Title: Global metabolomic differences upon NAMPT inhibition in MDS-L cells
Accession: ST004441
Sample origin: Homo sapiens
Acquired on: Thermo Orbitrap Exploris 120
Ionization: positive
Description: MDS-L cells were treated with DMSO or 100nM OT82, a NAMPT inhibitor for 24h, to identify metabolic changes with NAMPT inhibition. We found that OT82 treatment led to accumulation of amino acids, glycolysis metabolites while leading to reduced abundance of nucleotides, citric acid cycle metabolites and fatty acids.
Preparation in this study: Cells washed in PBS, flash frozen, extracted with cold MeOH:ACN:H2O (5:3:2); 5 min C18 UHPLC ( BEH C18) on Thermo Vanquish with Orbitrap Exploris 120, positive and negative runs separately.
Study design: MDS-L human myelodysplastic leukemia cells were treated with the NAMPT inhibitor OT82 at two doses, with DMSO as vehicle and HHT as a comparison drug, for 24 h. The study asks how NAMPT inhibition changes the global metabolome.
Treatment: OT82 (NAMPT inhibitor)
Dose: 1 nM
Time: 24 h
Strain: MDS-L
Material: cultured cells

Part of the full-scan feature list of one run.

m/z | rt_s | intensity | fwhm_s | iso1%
480.336 | 146 | 2.7e4 | 2 | 66
313.235 | 147 | 2.0e5 | 2 | 19
291.253 | 147 | 3.0e4 | 2 | -
132.531 | 147 | 2.8e4 | 3 | -
460.800 | 147 | 4.1e4 | 2 | -
463.278 | 147 | 3.2e4 | 2 | 45
438.787 | 147 | 3.1e4 | 2 | -
163.098 | 147 | 1.1e5 | 2 | -
111.092 | 147 | 1.0e5 | 1 | -
459.236 | 147 | 6.1e4 | 1 | 27
161.082 | 147 | 4.4e4 | 5 | -
482.311 | 147 | 3.3e4 | 1 | -
527.403 | 147 | 3.2e4 | 2 | -
441.264 | 147 | 5.2e4 | 2 | -
269.209 | 147 | 5.2e4 | 2 | -
443.241 | 147 | 4.9e4 | 5 | 39
529.881 | 147 | 3.5e4 | 4 | -
160.074 | 147 | 3.0e4 | 2 | -
83.061 | 148 | 3.3e5 | 1 | -
99.055 | 148 | 2.5e5 | 2 | -
371.183 | 148 | 1.2e5 | 1 | 22
592.327 | 148 | 1.1e5 | 2 | 47
394.259 | 148 | 6.4e4 | 1 | -
569.251 | 148 | 5.3e4 | 1 | 40
810.559 | 148 | 3.9e4 | 2 | 49
507.868 | 148 | 3.5e4 | 5 | 91
710.518 | 148 | 3.1e4 | 7 | -
815.514 | 148 | 2.8e4 | 2 | 57
438.287 | 148 | 2.8e4 | 2 | -
258.243 | 148 | 5.9e4 | 3 | -
409.383 | 148 | 4.8e4 | 12 | -
766.532 | 148 | 5.9e4 | 2 | 60
771.487 | 148 | 4.3e4 | 2 | -
394.329 | 148 | 3.1e4 | 1 | -
708.512 | 149 | 2.2e5 | 8 | -
722.505 | 149 | 1.2e5 | 2 | 36
727.461 | 149 | 6.3e4 | 2 | 66
675.161 | 149 | 4.0e4 | 6 | -
536.166 | 149 | 3.4e4 | 13 | -
586.453 | 149 | 2.8e4 | 2 | -
678.479 | 149 | 1.6e5 | 2 | 43
683.435 | 149 | 9.1e4 | 2 | 42
634.453 | 150 | 2.1e5 | 2 | 41
639.408 | 150 | 1.3e5 | 2 | 39
602.351 | 150 | 2.2e5 | 2 | 42
579.275 | 150 | 1.0e5 | 2 | 39
487.340 | 150 | 5.9e4 | 2 | 26
498.400 | 150 | 5.3e4 | 2 | -
684.204 | 150 | 3.8e4 | 12 | -
503.356 | 150 | 3.1e4 | 4 | -
99.055 | 150 | 3.8e5 | 1 | -
83.061 | 150 | 3.2e5 | 1 | -
590.427 | 150 | 2.5e5 | 2 | 35
595.382 | 150 | 1.5e5 | 2 | 34
163.098 | 150 | 9.3e4 | 2 | -
95.061 | 150 | 5.3e4 | 1 | -
107.061 | 150 | 4.5e4 | 4 | -
485.854 | 150 | 3.2e4 | 4 | 46
123.079 | 150 | 8.9e4 | 4 | -
574.432 | 150 | 3.6e4 | 2 | 33
454.374 | 150 | 3.3e4 | 4 | -
546.400 | 151 | 2.2e5 | 2 | 34
551.356 | 151 | 1.9e5 | 2 | 30
459.329 | 151 | 5.0e4 | 3 | -
89.507 | 151 | 2.1e5 | 15 | -
502.374 | 151 | 1.7e5 | 2 | 24
352.246 | 151 | 9.8e4 | 2 | -
375.322 | 151 | 5.8e4 | 1 | -
530.348 | 151 | 3.9e5 | 2 | 34
507.329 | 151 | 2.7e5 | 2 | 33
458.348 | 151 | 9.1e4 | 2 | 32
530.406 | 151 | 4.9e4 | 2 | -
502.317 | 151 | 3.3e4 | 1 | 45
85.076 | 151 | 4.4e5 | 4 | -
507.272 | 151 | 3.2e5 | 2 | 31
83.061 | 151 | 3.0e5 | 1 | -
99.055 | 151 | 2.7e5 | 1 | -
463.303 | 151 | 2.6e5 | 2 | 25
111.092 | 151 | 1.1e5 | 3 | -
97.076 | 151 | 8.0e4 | 4 | -
486.379 | 151 | 7.2e4 | 2 | 34
578.348 | 151 | 5.7e4 | 2 | 33
523.246 | 151 | 5.7e4 | 2 | 33
190.135 | 151 | 5.7e4 | 2 | -
510.277 | 151 | 3.1e4 | 1 | -
419.277 | 152 | 1.6e5 | 2 | 22
414.322 | 152 | 5.1e4 | 2 | -
363.251 | 152 | 4.2e5 | 2 | 22
460.270 | 152 | 3.0e5 | 8 | -
770.851 | 152 | 1.1e5 | 14 | 16
375.251 | 152 | 8.3e4 | 2 | 25
442.353 | 152 | 7.5e4 | 2 | 26
386.327 | 152 | 6.2e4 | 2 | 23
398.327 | 152 | 5.5e4 | 2 | 30
722.555 | 152 | 5.3e4 | 5 | -
453.168 | 152 | 5.2e4 | 6 | 24
462.852 | 152 | 3.8e4 | 11 | -
358.295 | 152 | 3.0e4 | 2 | -
99.055 | 153 | 3.0e5 | 1 | -
83.061 | 153 | 2.9e5 | 1 | -
